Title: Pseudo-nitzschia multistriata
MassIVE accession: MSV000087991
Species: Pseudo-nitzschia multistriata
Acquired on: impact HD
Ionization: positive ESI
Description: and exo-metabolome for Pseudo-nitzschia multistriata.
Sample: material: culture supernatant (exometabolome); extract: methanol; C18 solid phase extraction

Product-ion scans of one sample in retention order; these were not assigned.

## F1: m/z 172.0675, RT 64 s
{172.0678, 999}; {155.0279, 172}; {114.0528, 122}; {128.0184, 82}; {106.0250, 70}; {144.0481, 70}; {170.0862, 56}; {143.0376, 55}; {120.9694, 54}; {104.0076, 52}; {96.0365, 41}; {126.0542, 40}; {95.0062, 37}; {138.9806, 35}

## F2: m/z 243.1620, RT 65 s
{102.0504, 999}; {123.0796, 493}; {123.0433, 172}; {139.0515, 164}; {128.0708, 151}; {224.1059, 142}; {109.0622, 132}; {195.0320, 119}; {202.0862, 111}; {79.0080, 109}; {121.0633, 105}; {149.0631, 104}; {226.1261, 103}; {81.0229, 98}

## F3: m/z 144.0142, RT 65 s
{112.9902, 999}; {111.9820, 362}; {144.0147, 300}; {126.0005, 256}; {113.9938, 94}; {114.9869, 50}; {98.9860, 31}; {70.9465, 28}; {85.9739, 24}; {127.0029, 23}

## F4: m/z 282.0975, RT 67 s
{123.0419, 999}; {124.0498, 654}; {110.0318, 550}; {253.0916, 170}; {221.1170, 112}; {137.0477, 96}; {204.0878, 90}; {139.0630, 64}; {122.0341, 61}; {144.0140, 56}; {223.0809, 49}; {107.0195, 36}; {125.0516, 32}; {82.0070, 32}

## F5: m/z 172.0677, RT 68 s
{172.0673, 999}; {155.0290, 211}; {138.9838, 135}; {114.0515, 106}; {124.0372, 103}; {104.0092, 100}; {128.0133, 72}; {67.9985, 69}; {94.0228, 54}; {112.0379, 49}; {170.0873, 47}; {144.0472, 42}; {98.0187, 41}; {105.0059, 41}

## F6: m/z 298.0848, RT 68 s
{281.0894, 999}; {110.0318, 990}; {253.0913, 974}; {123.0422, 768}; {124.0496, 598}; {122.0338, 287}; {144.0138, 234}; {282.0914, 178}; {251.0771, 162}; {139.0614, 146}; {111.0368, 122}; {167.0631, 107}; {136.0260, 105}; {223.0746, 104}

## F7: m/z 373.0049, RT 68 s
{373.0063, 999}; {217.0844, 334}; {202.0718, 313}; {144.0133, 273}; {245.0825, 234}; {200.0559, 178}; {201.0630, 168}; {173.0649, 153}; {184.0599, 152}; {186.0389, 149}; {203.0735, 148}; {172.0573, 118}; {218.0859, 103}; {327.9811, 102}

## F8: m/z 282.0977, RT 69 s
{123.0419, 999}; {124.0498, 664}; {110.0320, 480}; {253.0914, 153}; {221.1157, 142}; {137.0475, 113}; {122.0336, 75}; {144.0150, 71}; {139.0632, 49}; {204.0881, 48}; {125.0521, 44}; {223.0765, 39}; {254.0965, 36}; {165.0476, 30}

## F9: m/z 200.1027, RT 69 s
{200.1027, 999}; {96.0381, 317}; {97.0233, 73}; {102.0515, 56}; {174.9563, 40}; {146.9275, 40}; {152.0769, 38}; {114.0523, 36}; {106.0279, 35}; {123.0803, 34}; {138.0556, 34}; {156.0473, 33}; {157.0519, 33}; {115.0131, 32}

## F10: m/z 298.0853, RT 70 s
{281.0897, 999}; {123.0423, 950}; {110.0314, 817}; {253.0927, 733}; {124.0494, 619}; {144.0145, 299}; {122.0341, 261}; {221.1153, 159}; {136.0277, 132}; {282.0928, 126}; {204.0882, 110}; {251.0797, 108}; {254.0977, 103}; {223.0781, 99}

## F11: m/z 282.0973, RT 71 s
{123.0419, 999}; {124.0491, 641}; {110.0317, 478}; {253.0912, 158}; {221.1149, 128}; {137.0469, 99}; {144.0136, 78}; {122.0343, 59}; {204.0876, 50}; {139.0622, 41}; {223.0798, 40}; {82.0072, 36}; {125.0536, 35}; {254.0931, 30}

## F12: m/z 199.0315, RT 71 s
{96.0375, 999}; {150.9359, 825}; {97.0226, 351}; {114.0520, 297}; {124.0749, 211}; {132.9219, 194}; {192.9589, 174}; {79.0078, 169}; {102.0496, 161}; {168.9482, 153}; {173.9543, 148}; {105.0298, 145}; {174.9457, 142}; {133.0656, 123}

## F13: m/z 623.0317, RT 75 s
{623.0314, 999}; {540.0031, 874}; {477.9834, 331}; {558.0151, 296}; {475.9881, 188}; {393.9599, 173}; {455.9806, 158}; {413.9687, 130}; {415.9628, 116}; {541.0068, 100}; {331.9398, 81}; {351.9474, 71}; {289.9262, 56}; {559.0168, 50}

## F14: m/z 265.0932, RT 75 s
{123.0416, 999}; {122.0339, 277}; {265.0926, 146}; {220.0677, 106}; {174.0737, 103}; {237.0947, 76}; {124.0452, 48}; {165.0457, 40}; {163.0683, 38}; {82.0070, 36}; {191.1036, 34}; {186.0741, 32}; {173.0650, 31}; {80.9980, 27}

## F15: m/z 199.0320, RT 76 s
{96.0376, 999}; {150.9365, 719}; {114.0517, 626}; {106.0245, 592}; {133.0660, 453}; {174.9502, 437}; {168.9477, 371}; {97.0232, 350}; {132.9221, 330}; {105.0289, 327}; {102.0497, 319}; {168.0704, 217}; {117.0306, 204}; {161.0634, 203}

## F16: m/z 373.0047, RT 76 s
{373.0039, 999}; {202.0723, 549}; {245.0836, 342}; {217.0838, 251}; {199.0316, 221}; {200.0556, 197}; {173.0645, 192}; {345.0111, 117}; {184.0583, 117}; {327.9782, 110}; {172.0599, 109}; {203.0686, 106}; {201.0631, 100}; {157.0514, 99}

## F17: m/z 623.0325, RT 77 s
{623.0314, 999}; {540.0029, 956}; {477.9835, 324}; {558.0145, 315}; {393.9608, 230}; {475.9869, 199}; {455.9798, 179}; {415.9643, 145}; {413.9678, 128}; {541.0047, 110}; {331.9402, 90}; {351.9476, 80}; {457.9766, 59}; {289.9257, 57}

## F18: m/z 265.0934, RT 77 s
{123.0419, 999}; {122.0336, 244}; {265.0925, 141}; {80.9992, 87}; {220.0658, 73}; {124.0452, 58}; {174.0745, 50}; {237.0942, 50}; {82.0077, 39}; {191.1035, 38}; {137.0480, 34}; {179.0341, 31}; {152.0718, 30}; {163.0656, 26}

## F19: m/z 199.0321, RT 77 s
{96.0376, 999}; {150.9365, 985}; {105.0270, 418}; {91.0111, 360}; {176.9546, 325}; {179.0790, 321}; {132.9234, 315}; {95.0067, 311}; {97.0247, 311}; {133.0662, 298}; {84.0359, 284}; {124.0354, 274}; {81.0246, 272}; {123.0420, 256}

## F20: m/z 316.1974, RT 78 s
{102.0503, 999}; {123.0797, 377}; {316.1960, 222}; {81.0250, 178}; {149.0269, 101}; {115.0011, 100}; {164.9540, 83}; {84.0359, 79}; {144.0125, 58}; {159.0357, 54}; {216.0952, 53}; {128.0711, 52}; {188.9567, 51}; {206.9736, 49}

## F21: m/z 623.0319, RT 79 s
{623.0319, 999}; {540.0032, 927}; {477.9837, 326}; {558.0144, 289}; {475.9879, 218}; {393.9615, 182}; {455.9814, 161}; {413.9684, 134}; {415.9650, 132}; {541.0066, 107}; {331.9400, 99}; {351.9482, 71}; {457.9765, 57}; {269.9181, 43}

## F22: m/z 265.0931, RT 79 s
{123.0417, 999}; {122.0342, 199}; {265.0908, 107}; {220.0674, 107}; {174.0731, 85}; {124.0444, 83}; {80.9992, 70}; {191.1027, 57}; {82.0058, 36}; {237.0954, 32}; {179.0311, 28}; {150.0340, 26}; {152.0758, 21}; {137.0470, 21}

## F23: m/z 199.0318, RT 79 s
{96.0381, 999}; {150.9363, 817}; {133.0670, 685}; {91.0108, 573}; {176.9512, 498}; {93.0269, 395}; {173.9570, 395}; {114.0534, 359}; {105.0294, 347}; {132.9242, 338}; {108.9203, 320}; {79.0078, 293}; {106.0327, 284}; {136.9165, 284}

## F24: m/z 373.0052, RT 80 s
{373.0044, 999}; {202.0723, 285}; {217.0840, 277}; {200.0552, 267}; {199.0340, 203}; {245.0814, 193}; {173.0658, 191}; {203.0755, 137}; {174.0699, 131}; {184.0579, 120}; {201.0636, 117}; {176.0510, 93}; {327.9814, 90}; {186.0384, 89}

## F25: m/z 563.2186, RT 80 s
{124.0495, 999}; {123.0425, 788}; {110.0314, 508}; {563.2215, 471}; {264.0839, 267}; {283.1041, 202}; {281.0899, 199}; {265.0898, 171}; {249.1369, 167}; {253.0923, 152}; {122.0323, 147}; {282.0933, 126}; {263.0789, 113}; {249.1182, 109}

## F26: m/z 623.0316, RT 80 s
{623.0326, 999}; {540.0026, 868}; {477.9839, 343}; {558.0145, 272}; {475.9883, 198}; {393.9615, 190}; {455.9820, 148}; {413.9688, 124}; {415.9647, 116}; {541.0057, 98}; {331.9413, 91}; {351.9464, 78}; {353.9418, 54}; {457.9777, 49}

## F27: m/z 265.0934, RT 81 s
{123.0422, 999}; {122.0336, 317}; {265.0923, 139}; {220.0658, 93}; {237.0944, 75}; {174.0736, 73}; {80.9997, 59}; {124.0449, 57}; {82.0072, 47}; {191.1020, 45}; {173.0672, 31}; {116.0127, 26}; {137.0467, 26}; {115.0081, 25}

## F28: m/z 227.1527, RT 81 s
{100.0706, 999}; {114.0522, 527}; {83.0406, 149}; {101.0732, 134}; {227.1554, 104}; {139.0412, 97}; {107.0454, 87}; {105.0306, 71}; {91.0099, 69}; {95.0430, 69}; {176.9586, 56}; {191.0809, 56}; {138.9301, 56}; {167.0813, 55}

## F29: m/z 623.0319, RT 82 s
{623.0316, 999}; {540.0027, 979}; {477.9832, 382}; {558.0144, 342}; {475.9881, 206}; {393.9615, 197}; {455.9805, 176}; {413.9695, 136}; {415.9637, 130}; {541.0057, 115}; {331.9398, 113}; {351.9486, 80}; {289.9258, 64}; {457.9784, 51}

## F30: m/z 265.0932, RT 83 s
{123.0419, 999}; {122.0335, 206}; {265.0927, 102}; {174.0726, 80}; {237.0970, 73}; {220.0678, 63}; {124.0458, 41}; {80.9991, 40}; {191.1016, 39}; {82.0068, 31}; {179.0345, 27}; {163.0756, 25}; {133.0405, 21}; {134.0369, 20}
